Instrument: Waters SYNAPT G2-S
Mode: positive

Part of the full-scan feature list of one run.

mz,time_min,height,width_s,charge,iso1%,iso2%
236.937,2.04,1.2e2,9,-,-,-
268.907,2.05,2.9e2,7,-,-,-
192.945,2.05,2.0e2,5,-,-,-
219.932,2.05,1.8e2,5,-,-,-
172.127,2.05,1.3e2,11,-,-,-
140.952,2.05,1.1e2,4,-,-,-
105.027,2.05,9.9e1,6,-,-,-
131.944,2.05,9.7e1,8,-,-,-
104.001,2.07,3.0e2,13,-,-,-
173.073,2.07,2.1e2,10,-,-,-
114.961,2.07,2.0e2,2,-,-,-
223.902,2.07,1.6e2,4,-,-,-
178.904,2.07,1.6e2,8,-,-,-
357.848,2.07,1.5e2,3,-,-,-
281.096,2.07,1.2e2,5,-,-,-
145.029,2.07,1.2e2,7,-,-,-
100.949,2.08,2.7e2,7,-,-,-
78.977,2.08,1.9e2,7,-,-,-
116.969,2.08,1.8e2,14,-,-,-
112.949,2.08,1.4e2,4,-,-,-
133.919,2.08,1.3e2,7,-,-,-
127.950,2.08,1.3e2,7,-,-,-
182.186,2.08,6.7e1,9,-,-,-
143.952,2.08,1.8e2,1,-,-,-
218.932,2.08,7.7e1,4,-,-,-
184.990,2.08,3.1e2,6,-,-,-
142.956,2.08,1.9e2,7,-,-,-
207.981,2.08,1.2e2,9,-,-,-
383.268,2.08,9.4e1,7,-,-,-
120.005,2.10,2.0e2,10,-,-,-
177.123,2.10,1.6e2,8,-,-,-
190.934,2.10,9.6e1,6,-,-,-
197.125,2.14,2.1e2,12,-,-,-
138.958,2.14,1.7e2,9,-,-,-
192.942,2.14,1.7e2,7,-,-,-
166.955,2.14,1.4e2,7,-,-,-
86.945,2.14,1.4e2,8,-,-,-
124.949,2.14,9.6e1,9,-,-,-
246.858,2.14,2.0e2,9,-,-,-
96.964,2.14,1.3e2,6,-,-,-
111.084,2.14,1.2e2,5,-,-,-
92.993,2.14,9.7e1,7,-,-,-
270.890,2.14,9.2e1,5,-,-,-
140.996,2.15,2.9e2,5,-,-,-
141.975,2.15,1.9e2,6,-,-,-
131.923,2.16,2.6e2,4,-,-,-
413.275,2.16,2.4e2,3,-,-,-
70.934,2.16,1.2e2,9,-,-,-
274.876,2.16,6.5e1,4,-,-,-
214.913,2.16,3.8e2,1,-,-,-
141.930,2.16,2.0e2,6,-,-,-
280.872,2.17,1.7e2,2,-,-,-
301.075,2.18,3.2e2,4,-,-,-
181.103,2.18,1.9e2,4,-,-,-
138.981,2.18,1.6e2,15,-,-,-
413.268,2.18,1.1e2,3,-,-,-
177.944,2.18,9.9e1,7,-,-,-
113.935,2.18,7.2e1,6,-,-,-
183.108,2.18,3.8e2,3,-,-,-
118.079,2.18,1.9e2,3,-,-,-
115.956,2.18,6.9e1,3,-,-,-
284.293,2.18,1.8e2,5,-,-,-
191.913,2.18,1.7e2,3,-,-,-
78.977,2.18,1.4e2,4,-,-,-
112.964,2.18,1.2e2,4,-,-,-
391.266,2.18,9.3e1,5,-,-,-
217.099,2.18,8.8e1,5,-,-,-
154.977,2.20,2.7e2,6,-,-,-
219.895,2.20,8.8e1,4,-,-,-
200.140,2.21,2.9e2,4,-,-,-
114.963,2.21,2.7e2,4,-,-,-
109.962,2.21,1.7e2,11,-,-,-
125.957,2.21,8.2e1,5,-,-,-
133.921,2.21,8.1e1,4,-,-,-
246.861,2.21,2.6e2,11,-,-,-
184.988,2.21,2.5e2,4,-,-,-
92.959,2.21,1.1e2,4,-,-,-
281.098,2.21,1.1e2,6,-,-,-
179.060,2.21,9.9e1,4,-,-,-
111.961,2.22,2.2e2,8,-,-,-
193.915,2.22,1.1e2,5,-,-,-
162.931,2.22,1.0e2,2,-,-,-
98.978,2.22,8.1e1,4,-,-,-
110.002,2.23,1.2e2,5,-,-,-
170.112,2.24,7.4e1,4,-,-,-
157.996,2.25,1.8e2,7,-,-,-
247.891,2.25,1.3e2,6,-,-,-
209.974,2.25,1.2e2,3,-,-,-
284.236,2.25,1.0e2,9,-,-,-
317.053,2.25,9.9e1,4,-,-,-
142.951,2.25,9.7e1,3,-,-,-
329.851,2.25,5.8e1,5,-,-,-
209.924,2.25,4.4e2,3,-,-,-
200.144,2.25,2.1e2,4,-,-,-
193.923,2.25,2.0e2,6,-,-,-
122.054,2.25,1.5e2,6,-,-,-
204.111,2.25,1.5e2,8,-,-,-
131.075,2.25,1.4e2,12,-,-,-
250.952,2.25,1.1e2,5,-,-,-
302.080,2.25,6.1e1,8,-,-,-
151.916,2.26,2.2e2,3,-,-,-
201.883,2.26,1.7e2,6,-,-,-
102.006,2.27,2.8e2,11,-,-,-
140.960,2.27,2.4e2,3,-,-,-
279.862,2.27,1.2e2,3,-,-,-
309.933,2.27,8.6e1,3,-,-,-
168.990,2.27,8.1e1,2,-,-,-
134.936,2.27,3.5e2,15,-,-,-
139.982,2.27,3.4e2,3,-,-,-
194.112,2.27,3.0e2,5,-,-,-
161.007,2.27,2.2e2,9,-,-,-
142.955,2.27,1.8e2,1,-,-,-
156.957,2.27,1.8e2,2,-,-,-
179.914,2.27,1.3e2,7,-,-,-
88.006,2.27,7.1e1,5,-,-,-
230.956,2.27,5.0e1,2,-,-,-
78.978,2.28,1.4e2,12,-,-,-
293.108,2.28,1.1e2,5,-,-,-
116.925,2.28,1.1e2,6,-,-,-
143.954,2.29,1.7e2,4,-,-,-
152.972,2.29,1.1e2,7,-,-,-
194.902,2.29,6.5e1,5,-,-,-
268.908,2.30,2.9e2,8,-,-,-
166.953,2.30,2.8e2,7,-,-,-
195.908,2.31,3.6e2,8,-,-,-
209.926,2.31,2.0e2,5,-,-,-
125.980,2.31,1.7e2,12,-,-,-
170.092,2.31,1.3e2,12,-,-,-
230.887,2.34,3.4e2,18,-,-,-
94.959,2.34,1.9e2,9,-,-,-
177.122,2.34,1.4e2,14,-,-,-
174.143,2.36,2.2e2,11,-,-,-
190.931,2.36,2.2e2,6,-,-,-
219.931,2.36,1.3e2,5,-,-,-
112.950,2.36,7.9e1,6,-,-,-
213.882,2.36,7.7e1,6,-,-,-
223.903,2.36,2.0e2,6,-,-,-
161.090,2.36,1.4e2,7,-,-,-
246.858,2.36,1.3e2,6,-,-,-
193.925,2.37,2.0e2,5,-,-,-
194.115,2.37,1.6e2,4,-,-,-
181.102,2.37,1.6e2,8,-,-,-
141.931,2.37,1.1e2,4,-,-,-
156.036,2.38,3.2e2,2,-,-,-
141.978,2.38,2.9e2,4,-,-,-
413.270,2.38,1.9e2,8,-,-,-
183.106,2.38,1.9e2,7,-,-,-
93.967,2.38,1.2e2,5,-,-,-
172.973,2.38,1.1e2,3,-,-,-
116.021,2.38,1.0e2,14,-,-,-
146.110,2.38,9.8e1,5,-,-,-
131.944,2.38,1.4e2,4,-,-,-
179.058,2.38,1.1e2,5,-,-,-
222.956,2.38,9.2e1,5,-,-,-
171.144,2.39,3.6e2,7,-,-,-
95.966,2.39,2.6e2,5,-,-,-
187.122,2.39,1.4e2,5,-,-,-
130.002,2.39,1.1e2,17,-,-,-
127.972,2.41,3.5e2,20,-,-,-
209.976,2.41,1.2e2,4,-,-,-
302.080,2.41,9.5e1,5,-,-,-
109.961,2.42,1.5e2,7,-,-,-
199.144,2.42,1.4e2,7,-,-,-
156.956,2.42,1.2e2,3,-,-,-
110.002,2.42,1.1e2,12,-,-,-
138.983,2.42,1.1e2,7,-,-,-
214.915,2.44,1.8e2,3,-,-,-
122.053,2.44,1.7e2,7,-,-,-
250.953,2.44,1.3e2,5,-,-,-
138.966,2.44,2.2e2,4,-,-,-
328.880,2.44,1.0e2,7,-,-,-
192.155,2.46,3.5e2,7,-,-,-
241.882,2.46,1.9e2,10,-,-,-
112.963,2.46,1.5e2,5,-,-,-
130.959,2.46,8.5e1,7,-,-,-
301.076,2.46,3.4e2,6,-,-,-
214.137,2.46,2.0e2,3,-,-,-
429.248,2.46,2.0e2,16,-,-,-
195.997,2.46,1.8e2,2,-,-,-
192.942,2.46,1.8e2,8,-,-,-
193.925,2.46,1.4e2,10,-,-,-
247.890,2.46,7.6e1,2,-,-,-
104.001,2.47,3.3e2,11,-,-,-
92.959,2.47,1.1e2,8,-,-,-
281.099,2.47,1.0e2,4,-,-,-
155.112,2.47,8.9e1,3,-,-,-
391.265,2.48,1.5e2,2,-,-,-
140.063,2.48,1.4e2,1,-,-,-
90.896,2.48,6.3e1,4,-,-,-
86.945,2.48,1.2e2,1,-,-,-
114.965,2.50,1.4e2,2,-,-,-
114.977,2.50,1.3e2,3,-,-,-
125.978,2.50,2.4e2,2,-,-,-
136.915,2.50,2.0e2,10,-,-,-
98.964,2.50,2.0e2,13,-,-,-
151.917,2.50,1.7e2,13,-,-,-
140.996,2.50,1.6e2,7,-,-,-
157.995,2.51,1.5e2,4,-,-,-
193.915,2.51,1.1e2,6,-,-,-
86.010,2.51,1.0e2,2,-,-,-
156.036,2.52,3.3e2,5,-,-,-
192.142,2.52,1.8e2,6,-,-,-
92.993,2.52,1.5e2,8,-,-,-
207.980,2.52,1.3e2,7,-,-,-
170.974,2.56,3.6e2,7,-,-,-
183.110,2.56,3.4e2,5,-,-,-
200.143,2.56,3.0e2,5,-,-,-
111.961,2.56,2.6e2,9,-,-,-
105.026,2.56,1.5e2,7,-,-,-
174.122,2.56,7.7e1,9,-,-,-
102.006,2.57,2.9e2,8,-,-,-
209.924,2.57,2.6e2,9,-,-,-
197.123,2.57,2.3e2,9,-,-,-
413.275,2.57,2.0e2,7,-,-,-
194.949,2.57,1.6e2,7,-,-,-
384.269,2.57,9.5e1,6,-,-,-
176.980,2.58,2.4e2,2,-,-,-
184.987,2.58,2.0e2,6,-,-,-
168.948,2.58,1.6e2,6,-,-,-
115.000,2.58,6.9e1,6,-,-,-
100.949,2.58,3.2e2,2,-,-,-
190.928,2.58,1.2e2,7,-,-,-
156.957,2.58,1.1e2,5,-,-,-
142.953,2.59,8.0e1,1,-,-,-
96.931,2.59,6.5e1,5,-,-,-
214.912,2.59,2.7e2,9,-,-,-
126.966,2.59,2.6e2,2,-,-,-
170.113,2.59,1.5e2,2,-,-,-
140.958,2.60,2.0e2,10,-,-,-
284.292,2.60,1.8e2,2,-,-,-
172.971,2.60,1.1e2,7,-,-,-
93.967,2.60,1.1e2,10,-,-,-
214.914,2.61,2.8e2,6,-,-,-
114.961,2.61,1.8e2,6,-,-,-
219.931,2.61,1.4e2,14,-,-,-
171.972,2.61,1.2e2,2,-,-,-
184.989,2.62,3.1e2,4,-,-,-
284.237,2.62,2.4e2,2,-,-,-
142.957,2.62,2.0e2,3,-,-,-
177.121,2.62,9.0e1,9,-,-,-
138.965,2.62,2.1e2,6,-,-,-
125.979,2.62,2.0e2,8,-,-,-
78.977,2.62,1.7e2,8,-,-,-
201.881,2.62,1.5e2,8,-,-,-
107.043,2.62,1.2e2,4,-,-,-
173.132,2.62,8.0e1,7,-,-,-
199.177,2.63,2.1e2,32,-,-,-
126.981,2.63,1.8e2,3,-,-,-
246.859,2.63,1.7e2,5,-,-,-
116.022,2.63,1.1e2,4,-,-,-
272.880,2.63,1.1e2,2,-,-,-
109.963,2.64,2.2e2,3,-,-,-
111.962,2.64,2.1e2,4,-,-,-
204.112,2.64,1.5e2,4,-,-,-
281.100,2.64,1.2e2,3,-,-,-
199.142,2.64,1.0e2,5,-,-,-
429.248,2.65,1.9e2,5,-,-,-
187.121,2.65,1.2e2,10,-,-,-
219.934,2.65,1.1e2,3,-,-,-
114.957,2.65,2.4e2,4,-,-,-
209.977,2.65,1.8e2,4,-,-,-
112.961,2.65,7.6e1,3,-,-,-
183.107,2.66,3.1e2,4,-,-,-
131.923,2.66,2.8e2,3,-,-,-
413.269,2.66,1.3e2,7,-,-,-
189.933,2.66,8.5e1,5,-,-,-
162.930,2.67,1.1e2,5,-,-,-
119.079,2.67,8.9e1,3,-,-,-
194.113,2.68,3.2e2,7,-,-,-
171.145,2.68,2.5e2,14,-,-,-
116.969,2.68,2.2e2,13,-,-,-
150.908,2.68,1.2e2,8,-,-,-
110.002,2.68,1.1e2,13,-,-,-
280.873,2.68,9.9e1,3,-,-,-
222.955,2.68,7.2e1,5,-,-,-
192.155,2.68,3.5e2,9,-,-,-
312.326,2.68,2.2e2,4,-,-,-
154.977,2.68,2.2e2,8,-,-,-
160.959,2.68,1.8e2,5,-,-,-
214.139,2.69,1.4e2,6,-,-,-
217.856,2.69,8.2e1,4,-,-,-
114.961,2.70,2.4e2,9,-,-,-
172.128,2.70,1.8e2,11,-,-,-
175.106,2.70,1.7e2,6,-,-,-
184.880,2.70,1.0e2,2,-,-,-
192.932,2.70,8.9e1,5,-,-,-
174.122,2.70,8.7e1,8,-,-,-
173.072,2.71,3.4e2,2,-,-,-
130.001,2.71,2.1e2,8,-,-,-
193.925,2.71,1.9e2,7,-,-,-
172.972,2.71,1.5e2,12,-,-,-
191.914,2.71,1.2e2,10,-,-,-
131.075,2.71,1.1e2,8,-,-,-
86.012,2.71,9.7e1,7,-,-,-
56.935,2.71,7.7e1,6,-,-,-
131.924,2.72,3.1e2,5,-,-,-
105.027,2.72,1.6e2,10,-,-,-
229.137,2.72,1.0e2,6,-,-,-
170.112,2.72,8.0e1,7,-,-,-
143.953,2.73,1.8e2,5,-,-,-
166.953,2.73,1.5e2,8,-,-,-
183.107,2.76,2.9e2,7,-,-,-
139.957,2.76,1.5e2,7,-,-,-
155.111,2.76,1.2e2,5,-,-,-
163.034,2.76,1.2e2,8,-,-,-
141.930,2.77,2.3e2,6,-,-,-
98.965,2.77,1.9e2,3,-,-,-
134.938,2.77,1.7e2,8,-,-,-
181.103,2.77,1.3e2,9,-,-,-
156.882,2.77,7.3e1,5,-,-,-
200.141,2.79,3.8e2,3,-,-,-
209.924,2.79,2.9e2,5,-,-,-
99.962,2.79,2.3e2,3,-,-,-
413.274,2.79,2.2e2,5,-,-,-
171.143,2.79,2.0e2,6,-,-,-
219.052,2.79,1.7e2,3,-,-,-
126.980,2.79,1.6e2,3,-,-,-
194.948,2.79,1.3e2,5,-,-,-
182.186,2.79,1.2e2,7,-,-,-
135.072,2.79,5.2e1,4,-,-,-
180.943,2.81,1.4e2,3,-,-,-
70.934,2.81,6.4e1,5,-,-,-
104.002,2.81,3.2e2,5,-,-,-
102.006,2.81,2.9e2,6,-,-,-
118.080,2.81,2.2e2,3,-,-,-
429.248,2.81,2.0e2,2,-,-,-
201.883,2.81,1.4e2,5,-,-,-
114.977,2.82,1.1e2,16,-,-,-
140.962,2.82,9.2e1,6,-,-,-
192.934,2.83,1.5e2,8,-,-,-
216.938,2.83,6.9e1,5,-,-,-
109.962,2.83,1.1e2,3,-,-,-
145.029,2.83,7.3e1,4,-,-,-
176.980,2.84,1.6e2,12,-,-,-
312.323,2.84,1.4e2,3,-,-,-
213.884,2.84,1.0e2,3,-,-,-
204.111,2.85,1.5e2,5,-,-,-
260.938,2.85,1.3e2,5,-,-,-
159.111,2.86,1.6e2,3,-,-,-
193.927,2.86,1.3e2,3,-,-,-
179.059,2.86,9.4e1,9,-,-,-
184.988,2.86,3.1e2,7,-,-,-
140.995,2.86,2.8e2,3,-,-,-
170.091,2.86,1.8e2,9,-,-,-
156.957,2.86,1.4e2,4,-,-,-
128.975,2.86,6.6e1,3,-,-,-
161.091,2.87,2.0e2,4,-,-,-
223.903,2.87,1.8e2,3,-,-,-
142.960,2.87,1.4e2,14,-,-,-
158.969,2.87,1.2e2,5,-,-,-
218.864,2.87,8.4e1,7,-,-,-
102.006,2.88,2.7e2,5,-,-,-
184.880,2.88,1.8e2,3,-,-,-
174.143,2.88,1.4e2,3,-,-,-
116.023,2.88,1.2e2,3,-,-,-
136.069,2.88,8.9e1,4,-,-,-
106.986,2.88,5.4e1,4,-,-,-
190.933,2.89,1.8e2,2,-,-,-
241.881,2.89,1.7e2,4,-,-,-
182.023,2.89,1.1e2,8,-,-,-
178.905,2.89,8.8e1,3,-,-,-
219.934,2.89,1.8e2,3,-,-,-
98.962,2.89,1.5e2,9,-,-,-
168.947,2.89,1.1e2,11,-,-,-
137.958,2.90,2.7e2,3,-,-,-
172.129,2.90,1.3e2,2,-,-,-
136.925,2.91,2.8e2,9,-,-,-
429.250,2.91,2.2e2,3,-,-,-
139.957,2.91,2.1e2,3,-,-,-
152.974,2.91,2.0e2,3,-,-,-
194.901,2.91,7.2e1,2,-,-,-
230.887,2.92,3.1e2,16,-,-,-
95.967,2.92,2.7e2,6,-,-,-
168.952,2.92,1.5e2,5,-,-,-
118.078,2.92,1.5e2,3,-,-,-
138.958,2.92,1.2e2,9,-,-,-
214.138,2.92,8.9e1,2,-,-,-
136.916,2.93,2.0e2,11,-,-,-
141.930,2.93,1.3e2,5,-,-,-
229.139,2.94,2.6e2,6,-,-,-
246.863,2.94,1.9e2,6,-,-,-
142.953,2.94,1.8e2,10,-,-,-
78.977,2.94,1.7e2,12,-,-,-
201.884,2.94,1.5e2,5,-,-,-
194.114,2.98,3.0e2,10,-,-,-
182.957,2.98,2.9e2,4,-,-,-
193.924,2.98,1.4e2,10,-,-,-
181.927,2.98,1.4e2,9,-,-,-
207.980,2.98,1.2e2,6,-,-,-
168.993,2.98,1.1e2,6,-,-,-
192.941,3.00,2.5e2,6,-,-,-
174.145,3.00,2.4e2,5,-,-,-
166.953,3.00,1.7e2,12,-,-,-
109.962,3.00,7.5e1,7,-,-,-
100.950,3.00,2.3e2,7,-,-,-
429.247,3.00,2.2e2,1,-,-,-
127.949,3.00,1.4e2,9,-,-,-
217.100,3.00,1.3e2,9,-,-,-
174.120,3.00,1.1e2,6,-,-,-
186.895,3.00,8.6e1,4,-,-,-
